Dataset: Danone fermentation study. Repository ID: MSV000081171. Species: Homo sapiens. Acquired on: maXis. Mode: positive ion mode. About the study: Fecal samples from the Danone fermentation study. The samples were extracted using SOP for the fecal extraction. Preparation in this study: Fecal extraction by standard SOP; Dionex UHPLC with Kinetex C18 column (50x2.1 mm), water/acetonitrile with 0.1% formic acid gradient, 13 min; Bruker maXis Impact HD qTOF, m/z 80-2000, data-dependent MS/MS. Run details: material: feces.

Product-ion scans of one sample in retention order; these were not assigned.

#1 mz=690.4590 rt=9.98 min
226.9512 : 0.07, 521.6433 : 0.05, 633.4604 : 0.06, 666.7839 : 0.12, 667.1105 : 0.09, 667.4549 : 0.66, 667.7935 : 1.00, 668.1284 : 0.51, 668.4623 : 0.24, 668.8027 : 0.13, 686.7953 : 0.10, 687.1359 : 0.07, 687.4406 : 0.08, 687.8077 : 0.08

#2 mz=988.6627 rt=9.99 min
158.9634 : 0.04, 175.1313 : 0.02, 203.1270 : 0.03, 226.9532 : 0.08, 294.9389 : 0.02, 430.9054 : 0.03, 936.6481 : 0.02, 937.1451 : 0.03, 965.6664 : 0.07, 966.1671 : 0.06, 966.6647 : 0.06, 986.1784 : 0.06, 986.6923 : 0.07, 988.6643 : 1.00

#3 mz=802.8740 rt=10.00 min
158.9639 : 0.42, 226.9514 : 1.00, 294.9409 : 0.12, 356.2424 : 0.09, 362.9341 : 0.22, 430.9130 : 0.33, 431.9114 : 0.11, 498.9006 : 0.31, 784.2546 : 0.09, 784.5338 : 0.11, 800.0142 : 0.11, 800.5652 : 0.14, 800.8801 : 0.14, 802.8799 : 0.74

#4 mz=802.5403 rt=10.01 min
158.9645 : 0.16, 226.9511 : 0.75, 362.9288 : 0.13, 363.9317 : 0.07, 430.9081 : 0.14, 498.9026 : 0.26, 499.9041 : 0.07, 566.8821 : 0.07, 752.8457 : 0.08, 771.3397 : 0.08, 800.5508 : 0.12, 800.7743 : 0.11, 800.8765 : 0.19, 802.5439 : 1.00

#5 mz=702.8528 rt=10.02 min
90.9759 : 0.08, 158.9631 : 0.18, 226.9535 : 1.00, 294.9424 : 0.08, 337.1006 : 0.05, 362.9276 : 0.36, 365.1270 : 0.09, 430.9117 : 0.35, 498.9043 : 0.06, 566.8851 : 0.06, 698.9459 : 0.11, 698.9918 : 0.05, 699.4769 : 0.10, 699.9666 : 0.09

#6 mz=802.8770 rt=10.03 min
158.9639 : 0.43, 200.9563 : 0.11, 216.9239 : 0.14, 226.9517 : 1.00, 227.9562 : 0.10, 362.9239 : 0.26, 430.9187 : 0.33, 498.9007 : 0.20, 566.8871 : 0.12, 784.1960 : 0.11, 799.5286 : 0.16, 799.6552 : 0.11, 800.8920 : 0.13, 802.8798 : 0.82

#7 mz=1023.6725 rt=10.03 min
226.9524 : 0.49, 336.9355 : 0.13, 362.9233 : 0.10, 365.1474 : 0.14, 430.9119 : 0.11, 566.8823 : 0.11, 988.6682 : 0.78, 989.1698 : 1.00, 989.6750 : 0.99, 990.1842 : 0.91, 990.7000 : 0.43, 991.1961 : 0.22, 991.6929 : 0.17, 1019.6806 : 0.10

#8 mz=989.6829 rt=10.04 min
87.0442 : 0.02, 158.9697 : 0.01, 226.9505 : 0.04, 362.9306 : 0.01, 430.9133 : 0.01, 965.6592 : 0.05, 966.1646 : 0.02, 966.6636 : 0.02, 967.1614 : 0.01, 986.1785 : 0.02, 986.6844 : 0.05, 987.2037 : 0.04, 987.7178 : 0.03, 989.6818 : 1.00

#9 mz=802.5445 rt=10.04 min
87.0451 : 0.13, 158.9648 : 0.13, 200.9506 : 0.09, 226.9521 : 0.73, 362.9255 : 0.15, 430.9247 : 0.17, 498.8991 : 0.29, 634.8860 : 0.10, 785.9238 : 0.09, 787.8960 : 0.09, 799.2347 : 0.09, 800.0297 : 0.11, 800.5575 : 0.10, 802.5409 : 1.00

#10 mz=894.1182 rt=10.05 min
90.9772 : 0.13, 140.0708 : 0.08, 158.9665 : 0.20, 162.9974 : 0.11, 216.9271 : 0.12, 226.9502 : 0.37, 256.9591 : 0.22, 556.8597 : 0.09, 556.9015 : 0.08, 624.8327 : 0.15, 890.7696 : 0.12, 891.2104 : 0.10, 892.1675 : 0.11, 894.1209 : 1.00

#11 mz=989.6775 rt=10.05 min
87.0440 : 0.03, 158.9635 : 0.02, 226.9520 : 0.05, 362.9287 : 0.01, 430.9093 : 0.02, 960.1389 : 0.02, 965.6642 : 0.03, 966.1539 : 0.04, 966.6546 : 0.02, 986.1783 : 0.04, 986.6862 : 0.07, 987.1999 : 0.07, 987.7056 : 0.03, 989.6838 : 1.00

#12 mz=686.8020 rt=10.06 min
158.9661 : 0.07, 226.9528 : 0.37, 362.9280 : 0.07, 666.7609 : 0.16, 667.1088 : 0.13, 667.4550 : 0.97, 667.7961 : 1.00, 668.1274 : 0.41, 668.4519 : 0.10, 668.7835 : 0.15, 677.4573 : 0.07, 683.4598 : 0.09, 684.4615 : 0.09, 686.8116 : 0.56
